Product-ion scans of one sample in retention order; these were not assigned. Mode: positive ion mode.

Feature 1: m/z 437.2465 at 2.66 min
136.970 (70), 141.959 (62), 235.997 (87), 236.973 (67), 245.129 (63), 247.127 (67), 250.870 (77), 267.153 (68), 279.080 (73), 280.924 (60), 296.157 (63), 303.836 (68), 306.910 (78), 317.912 (70), 323.224 (68), 334.002 (75), 338.409 (100), 348.425 (70), 352.149 (63), 352.186 (60), 354.153 (78), 357.024 (82), 359.151 (58), 360.922 (58), 361.153 (90), 376.917 (73), 386.390 (73), 390.139 (58), 395.198 (77), 409.322 (93), 410.268 (83), 418.939 (78), 426.985 (63), 435.215 (78)

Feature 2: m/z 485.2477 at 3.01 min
121.107 (35), 134.061 (28), 149.025 (30), 229.148 (30), 236.156 (29), 243.127 (30), 262.107 (38), 267.990 (28), 275.105 (31), 286.155 (31), 310.221 (31), 311.084 (33), 319.237 (33), 336.666 (33), 337.245 (50), 372.838 (28), 379.243 (28), 391.336 (36), 405.046 (33), 410.128 (37), 412.286 (31), 412.433 (30), 413.270 (100), 414.273 (69), 420.151 (28), 431.302 (55), 436.234 (31), 448.301 (38), 452.280 (29), 466.332 (33), 470.298 (55), 471.301 (28), 472.917 (37), 475.395 (28), 482.192 (34), 483.290 (35)

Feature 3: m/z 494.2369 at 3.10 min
165.052 (8), 179.911 (7), 187.040 (7), 191.114 (9), 193.083 (7), 220.048 (8), 250.193 (6), 259.058 (7), 263.936 (9), 268.127 (9), 272.941 (6), 278.203 (7), 288.926 (12), 289.928 (7), 308.062 (8), 376.968 (6), 382.809 (7), 396.894 (7), 411.802 (7), 413.273 (7), 415.088 (7), 415.260 (7), 417.215 (8), 426.871 (7), 426.920 (7), 428.892 (7), 431.653 (6), 444.510 (8), 457.249 (8), 459.234 (8), 466.186 (8), 473.020 (7), 474.203 (9), 491.207 (10), 492.212 (100), 492.661 (8)

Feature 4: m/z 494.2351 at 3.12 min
97.937 (10), 125.057 (8), 144.931 (9), 148.101 (8), 149.023 (7), 162.972 (10), 174.024 (7), 185.034 (7), 200.041 (18), 209.105 (7), 224.199 (7), 239.051 (6), 250.096 (7), 278.210 (7), 279.220 (11), 291.173 (8), 310.870 (7), 349.154 (9), 350.889 (20), 353.906 (6), 370.210 (7), 370.375 (9), 386.407 (9), 387.108 (10), 410.056 (7), 412.829 (11), 435.905 (8), 443.009 (10), 474.277 (7), 478.267 (9), 486.064 (5), 489.297 (7), 491.214 (13), 491.302 (10), 492.212 (100)

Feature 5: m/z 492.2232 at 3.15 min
100.045 (37), 121.101 (35), 146.103 (29), 164.043 (31), 182.079 (30), 183.031 (31), 218.044 (33), 234.151 (31), 239.050 (48), 245.111 (29), 248.167 (37), 251.104 (33), 263.119 (30), 267.150 (29), 278.209 (87), 288.918 (33), 293.074 (29), 321.841 (43), 343.020 (32), 356.183 (31), 372.772 (34), 383.915 (31), 424.215 (40), 433.466 (31), 436.192 (30), 454.034 (32), 457.215 (46), 458.224 (49), 459.222 (34), 460.206 (30), 472.256 (32), 473.778 (40), 474.220 (31), 490.142 (29), 490.199 (73), 490.302 (100)

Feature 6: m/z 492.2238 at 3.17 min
109.025 (42), 136.075 (40), 163.132 (49), 164.067 (55), 166.094 (59), 167.077 (46), 201.120 (43), 207.139 (43), 214.095 (51), 216.197 (50), 226.107 (49), 229.076 (41), 239.058 (50), 278.209 (69), 279.210 (68), 288.919 (100), 292.216 (42), 299.882 (43), 300.171 (41), 302.891 (40), 326.103 (50), 348.827 (42), 374.306 (47), 391.005 (42), 405.058 (39), 422.200 (42), 425.244 (40), 427.858 (42), 440.220 (46), 444.141 (44), 451.518 (50), 458.209 (76), 478.855 (47), 489.290 (85), 490.199 (98), 490.252 (66)

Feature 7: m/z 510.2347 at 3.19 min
171.023 (31), 177.008 (28), 177.119 (43), 189.075 (28), 214.920 (33), 217.155 (37), 221.140 (39), 260.097 (31), 275.957 (34), 278.208 (92), 278.279 (33), 279.214 (50), 281.041 (29), 317.160 (35), 318.892 (30), 355.841 (30), 376.128 (56), 378.027 (37), 388.141 (31), 390.142 (50), 404.154 (34), 405.156 (32), 406.128 (31), 418.170 (36), 420.158 (29), 423.129 (31), 434.118 (35), 434.169 (29), 435.884 (34), 450.164 (97), 451.996 (34), 464.180 (100), 465.193 (33), 475.256 (31), 504.470 (29), 508.211 (98)

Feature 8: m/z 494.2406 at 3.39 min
67.021 (9), 90.977 (8), 137.077 (9), 214.917 (9), 222.025 (7), 240.058 (8), 257.730 (8), 283.960 (8), 291.868 (7), 294.051 (7), 298.898 (8), 317.897 (9), 327.674 (8), 327.948 (10), 335.170 (9), 348.870 (8), 352.978 (8), 375.180 (7), 380.987 (8), 395.189 (8), 397.916 (8), 411.090 (8), 411.873 (9), 413.134 (9), 416.888 (7), 418.128 (8), 428.354 (8), 456.299 (8), 458.239 (9), 459.254 (7), 474.243 (15), 476.208 (13), 478.194 (20), 479.650 (9), 492.213 (100), 492.271 (26)

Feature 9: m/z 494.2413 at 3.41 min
220.938 (8), 226.955 (9), 237.040 (15), 251.040 (11), 256.227 (9), 278.205 (22), 282.039 (9), 288.929 (9), 294.038 (10), 306.098 (9), 318.891 (11), 347.088 (11), 350.072 (12), 367.217 (8), 368.213 (8), 379.182 (10), 403.872 (10), 412.237 (9), 416.234 (8), 418.430 (9), 430.053 (10), 430.908 (10), 432.471 (8), 446.819 (9), 447.202 (9), 452.444 (9), 459.732 (12), 466.193 (12), 466.244 (8), 469.860 (9), 475.437 (8), 488.560 (11), 490.000 (13), 491.996 (10), 492.212 (100), 492.306 (18)

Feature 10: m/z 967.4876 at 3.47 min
135.048 (4), 165.012 (5), 173.076 (5), 176.021 (4), 226.949 (11), 459.249 (4), 494.228 (100), 494.426 (4), 495.234 (28), 495.284 (10), 496.224 (74), 496.575 (5), 497.228 (23), 519.760 (6), 521.136 (4), 575.110 (6), 669.168 (5), 674.703 (6), 715.095 (4), 872.768 (5), 876.364 (4), 947.444 (4)

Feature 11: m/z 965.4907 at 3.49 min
492.206 (5), 493.216 (4), 494.228 (100), 495.228 (30), 496.226 (29), 497.231 (9)

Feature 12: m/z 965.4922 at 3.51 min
278.209 (6), 476.260 (6), 492.216 (10), 494.228 (100), 495.230 (23), 496.224 (23), 497.225 (12), 814.765 (4)

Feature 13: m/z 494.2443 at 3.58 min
220.053 (5), 278.210 (15), 317.103 (4), 373.290 (4), 406.106 (4), 491.279 (5), 492.213 (100)

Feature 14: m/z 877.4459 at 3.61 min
450.201 (100), 451.204 (27), 452.198 (26), 453.200 (6)

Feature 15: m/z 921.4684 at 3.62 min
398.186 (6), 430.216 (6), 450.200 (100), 451.201 (27), 452.198 (43), 453.200 (9), 492.210 (12), 493.213 (4), 494.224 (32), 495.231 (7), 496.226 (15), 497.228 (6)

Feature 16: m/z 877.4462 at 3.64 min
450.202 (100), 451.205 (20), 452.199 (28), 453.204 (7)

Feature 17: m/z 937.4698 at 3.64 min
450.200 (100), 451.205 (30), 452.198 (34), 453.203 (6), 510.222 (10), 512.224 (4)

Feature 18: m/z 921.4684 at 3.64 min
430.215 (5), 450.201 (100), 451.207 (39), 452.198 (25), 453.199 (8), 492.213 (9), 493.213 (5), 494.221 (15), 495.230 (6), 496.231 (7), 498.241 (4)

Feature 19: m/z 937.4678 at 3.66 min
450.202 (100), 451.204 (27), 452.198 (29), 453.202 (5), 510.222 (11)

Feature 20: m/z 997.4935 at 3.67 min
231.087 (4), 240.044 (5), 260.088 (8), 295.058 (8), 336.062 (10), 350.077 (6), 460.180 (4), 478.195 (5), 492.210 (16), 493.216 (4), 494.208 (7), 510.222 (100), 511.226 (29), 512.220 (39), 513.219 (10)

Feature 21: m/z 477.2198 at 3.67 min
90.031 (52), 103.057 (53), 130.023 (51), 152.004 (53), 165.075 (67), 183.022 (83), 202.056 (49), 218.052 (79), 219.068 (53), 267.117 (51), 302.078 (77), 314.099 (100), 314.152 (60), 315.100 (50), 316.095 (58), 332.134 (73), 367.133 (51), 379.226 (49), 382.146 (61), 385.119 (92), 386.119 (62), 387.243 (52), 396.193 (75), 405.168 (69), 406.185 (75), 412.137 (67), 422.358 (54), 438.209 (60), 443.173 (57), 452.178 (88), 452.693 (51), 466.165 (57), 468.190 (66), 468.703 (52), 469.205 (80), 469.709 (53)

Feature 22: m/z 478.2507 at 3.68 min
148.075 (57), 170.028 (60), 172.050 (56), 200.052 (55), 201.038 (60), 202.044 (91), 218.060 (100), 221.042 (56), 234.130 (55), 264.125 (72), 282.173 (56), 284.151 (63), 290.029 (54), 305.173 (59), 362.193 (55), 376.136 (55), 385.118 (93), 387.118 (52), 396.115 (55), 396.191 (76), 399.115 (62), 400.476 (76), 404.162 (52), 406.179 (77), 410.143 (52), 412.150 (61), 428.147 (62), 429.145 (66), 430.197 (51), 432.222 (61), 438.205 (68), 468.205 (61), 469.196 (52), 469.709 (63), 476.169 (59), 476.210 (56)

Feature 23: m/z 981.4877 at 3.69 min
111.049 (5), 179.139 (9), 201.021 (5), 203.027 (8), 214.084 (6), 218.058 (7), 219.069 (6), 220.053 (5), 222.164 (6), 231.088 (5), 312.098 (12), 440.201 (6), 450.201 (6), 456.211 (16), 457.212 (13), 458.212 (21), 459.217 (8), 460.184 (10), 462.203 (7), 478.236 (7), 488.241 (12), 490.238 (10), 491.248 (7), 492.212 (92), 493.217 (20), 494.221 (100), 495.223 (20), 496.240 (98), 497.241 (23), 498.240 (25), 499.240 (8), 510.222 (64), 510.294 (6), 511.228 (25), 512.220 (28), 513.222 (10)

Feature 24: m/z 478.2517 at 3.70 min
79.900 (72), 137.129 (67), 164.069 (79), 165.997 (64), 183.023 (87), 200.044 (69), 201.078 (64), 207.979 (81), 219.988 (67), 221.155 (64), 239.045 (76), 249.114 (79), 253.182 (84), 258.118 (82), 271.047 (79), 272.067 (63), 309.194 (78), 314.088 (72), 315.120 (69), 340.190 (66), 371.170 (73), 377.187 (66), 384.130 (67), 394.206 (64), 404.172 (64), 434.164 (79), 453.196 (75), 458.887 (75), 466.167 (100), 468.168 (64), 468.201 (81), 468.515 (76), 468.699 (73), 469.194 (82), 475.343 (87), 476.256 (93)

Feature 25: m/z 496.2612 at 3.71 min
169.160 (12), 182.039 (15), 214.961 (10), 224.208 (13), 226.951 (11), 234.060 (11), 256.091 (10), 265.033 (10), 272.904 (13), 293.114 (11), 302.014 (11), 310.070 (10), 324.061 (11), 328.096 (13), 366.089 (10), 369.746 (12), 370.063 (11), 371.147 (11), 398.126 (10), 403.216 (11), 428.902 (11), 442.266 (11), 450.236 (10), 453.002 (11), 456.188 (11), 460.267 (12), 466.712 (11), 475.250 (11), 478.231 (56), 479.241 (23), 480.229 (17), 483.685 (12), 490.197 (14), 493.180 (11), 493.216 (18), 494.225 (100)

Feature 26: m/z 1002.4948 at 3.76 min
260.090 (8), 295.057 (9), 297.055 (6), 336.060 (9), 338.057 (4), 492.211 (9), 493.216 (4), 494.210 (7), 510.222 (100), 511.226 (43), 512.221 (81), 513.223 (29), 514.225 (5)

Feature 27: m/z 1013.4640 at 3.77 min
213.813 (6), 255.020 (6), 262.026 (6), 271.989 (5), 274.099 (5), 278.137 (7), 289.065 (7), 329.166 (9), 333.089 (6), 340.059 (8), 419.093 (5), 424.159 (9), 450.181 (10), 472.219 (5), 490.214 (9), 492.218 (6), 496.242 (6), 510.227 (7), 511.228 (7), 512.131 (6), 512.220 (11), 524.237 (20), 525.212 (7), 526.195 (100), 527.199 (35), 528.193 (46), 529.200 (9), 530.192 (6), 531.179 (6), 532.205 (13), 540.227 (7), 542.185 (11), 612.233 (6), 613.713 (6), 622.489 (5), 709.222 (5)

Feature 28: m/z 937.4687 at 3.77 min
450.201 (100), 451.203 (26), 452.198 (25), 453.201 (10), 510.220 (12)

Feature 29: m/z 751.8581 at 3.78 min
137.056 (17), 147.043 (27), 154.054 (15), 164.073 (20), 165.053 (30), 183.020 (27), 202.039 (16), 206.081 (18), 218.055 (15), 221.019 (14), 244.006 (20), 256.004 (17), 274.016 (17), 283.997 (24), 294.065 (13), 304.001 (17), 308.177 (16), 314.083 (15), 322.057 (15), 340.029 (16), 399.128 (21), 405.140 (19), 406.119 (20), 414.127 (16), 436.162 (16), 478.187 (16), 483.190 (14), 489.220 (18), 498.205 (27), 499.212 (14), 507.212 (100), 507.719 (57), 508.210 (76), 508.720 (36), 510.227 (14), 511.222 (14)

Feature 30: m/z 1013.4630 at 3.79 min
209.967 (5), 224.020 (5), 236.019 (6), 240.068 (5), 253.986 (11), 273.996 (6), 290.003 (6), 293.143 (11), 296.153 (6), 310.033 (6), 310.169 (8), 311.030 (9), 311.148 (10), 346.040 (8), 352.034 (27), 353.045 (11), 354.026 (8), 371.658 (6), 390.217 (6), 478.168 (7), 479.212 (8), 508.176 (15), 508.223 (7), 510.224 (6), 512.219 (9), 524.185 (7), 524.240 (17), 526.197 (100), 527.194 (39), 528.195 (42), 529.200 (14), 530.194 (8), 532.199 (28), 533.193 (6), 535.176 (6), 542.182 (11)

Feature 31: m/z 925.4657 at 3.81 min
140.091 (4), 202.084 (4), 218.053 (6), 222.160 (5), 230.082 (6), 246.074 (4), 260.094 (13), 295.057 (8), 296.050 (6), 297.056 (7), 312.108 (5), 336.063 (15), 338.060 (8), 379.704 (5), 435.136 (5), 437.193 (100), 438.196 (31), 439.205 (6), 440.219 (7), 450.210 (10), 453.164 (6), 453.211 (7), 460.184 (5), 462.195 (7), 492.220 (10), 493.211 (8), 494.222 (8), 495.231 (7), 510.225 (78), 511.225 (34), 512.221 (22), 513.221 (14), 514.219 (9), 886.058 (6), 922.009 (23), 923.011 (9)

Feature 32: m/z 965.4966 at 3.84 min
189.985 (6), 296.030 (5), 297.055 (5), 305.914 (6), 335.414 (7), 336.060 (7), 342.102 (8), 354.745 (5), 362.114 (5), 362.757 (5), 377.226 (7), 462.200 (14), 478.178 (6), 478.232 (90), 479.237 (36), 480.231 (24), 481.227 (21), 482.219 (5), 483.224 (6), 491.966 (5), 492.210 (100), 493.217 (20), 494.222 (83), 495.228 (23), 496.228 (23), 507.216 (7), 508.216 (7), 510.213 (18), 511.221 (11), 511.297 (7), 512.222 (5), 526.202 (8), 533.221 (5), 680.130 (5), 682.535 (6), 744.270 (5)

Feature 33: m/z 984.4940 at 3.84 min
160.017 (6), 179.146 (7), 231.083 (5), 234.026 (6), 256.193 (6), 260.091 (10), 272.001 (6), 295.061 (5), 338.060 (14), 359.140 (5), 380.161 (5), 388.850 (5), 413.207 (5), 424.217 (5), 460.194 (7), 462.180 (6), 464.206 (7), 478.237 (9), 490.224 (5), 492.212 (44), 493.218 (21), 494.223 (100), 495.225 (41), 496.232 (29), 497.108 (5), 497.226 (11), 498.209 (6), 498.244 (6), 499.213 (7), 510.223 (42), 511.226 (10), 512.220 (37), 513.226 (17), 514.232 (7), 526.200 (8), 792.159 (5)

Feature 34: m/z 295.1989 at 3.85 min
111.117 (49), 120.998 (47), 129.068 (45), 153.086 (45), 155.071 (49), 160.132 (100), 164.983 (50), 166.027 (43), 181.006 (49), 199.984 (50), 202.038 (50), 205.022 (43), 208.032 (42), 208.085 (43), 209.088 (50), 220.073 (47), 222.076 (46), 225.225 (42), 226.945 (42), 227.023 (47), 230.095 (45), 235.020 (42), 243.099 (50), 257.244 (46), 258.123 (48), 275.261 (44), 293.170 (43), 293.213 (72), 293.245 (84)

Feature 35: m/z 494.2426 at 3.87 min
102.969 (7), 111.115 (14), 131.053 (7), 138.065 (10), 139.014 (7), 143.146 (8), 155.979 (7), 159.079 (7), 162.034 (8), 165.057 (8), 172.050 (8), 179.141 (8), 180.036 (7), 183.066 (8), 185.015 (8), 200.046 (8), 206.015 (8), 206.930 (7), 221.071 (8), 221.155 (7), 248.095 (7), 250.174 (7), 284.076 (8), 300.029 (7), 314.097 (23), 315.100 (29), 368.087 (19), 405.113 (7), 415.248 (8), 436.410 (7), 438.194 (11), 457.236 (11), 479.240 (11), 483.200 (8), 491.824 (11), 492.209 (100)

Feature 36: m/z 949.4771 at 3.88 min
450.202 (4), 462.202 (100), 463.204 (22), 464.153 (5), 464.201 (35), 465.199 (8), 478.232 (18), 479.237 (10), 480.228 (8), 481.240 (7), 494.222 (7), 495.225 (5), 510.221 (7), 512.216 (4)

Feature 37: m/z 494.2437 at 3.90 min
106.132 (8), 107.049 (9), 111.120 (9), 116.121 (9), 127.030 (8), 130.044 (9), 158.025 (11), 158.963 (9), 159.034 (10), 163.094 (10), 164.075 (10), 174.045 (10), 176.075 (9), 184.034 (9), 201.117 (11), 204.030 (9), 208.866 (9), 211.020 (9), 216.068 (9), 230.049 (11), 260.029 (9), 314.093 (45), 315.100 (34), 316.100 (18), 343.056 (10), 352.093 (10), 368.083 (14), 402.043 (10), 425.200 (10), 458.227 (14), 460.252 (8), 477.143 (9), 478.234 (8), 482.705 (9), 483.707 (8), 492.210 (100)

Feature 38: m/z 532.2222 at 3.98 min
161.081 (8), 201.121 (8), 201.893 (7), 223.072 (8), 264.857 (6), 266.992 (9), 278.209 (100), 279.212 (18), 280.213 (10), 375.167 (7), 377.896 (9), 386.153 (8), 428.241 (8), 448.851 (7), 454.246 (10), 458.872 (10), 488.822 (7), 494.231 (14), 516.275 (5), 529.190 (7), 530.236 (6)

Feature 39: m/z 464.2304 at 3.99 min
147.176 (21), 148.010 (12), 170.009 (12), 180.997 (14), 191.980 (15), 205.043 (14), 205.899 (14), 208.868 (12), 212.090 (14), 238.122 (12), 240.980 (12), 310.966 (12), 338.115 (15), 348.141 (17), 350.100 (12), 373.158 (18), 399.214 (14), 406.992 (12), 416.156 (12), 447.360 (16), 462.198 (100)

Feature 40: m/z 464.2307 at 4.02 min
123.044 (17), 165.089 (19), 178.046 (20), 212.055 (16), 230.072 (16), 243.234 (16), 262.876 (15), 275.946 (18), 295.937 (15), 300.121 (19), 311.131 (15), 311.697 (23), 313.026 (17), 325.929 (22), 332.384 (15), 334.808 (18), 339.210 (15), 352.428 (17), 358.980 (18), 376.074 (22), 379.055 (22), 383.040 (17), 384.221 (16), 396.214 (16), 404.239 (15), 424.864 (18), 426.720 (17), 442.672 (19), 446.238 (21), 457.144 (17), 461.204 (21), 461.234 (17), 462.203 (100), 462.551 (20)

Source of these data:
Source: Cyanobacteria
MS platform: maXis
Preparation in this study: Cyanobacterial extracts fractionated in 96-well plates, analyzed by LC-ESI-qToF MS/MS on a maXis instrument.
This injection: method: LC-ESI-qToF MS/MS, maXis
Data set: Cyanobacteria
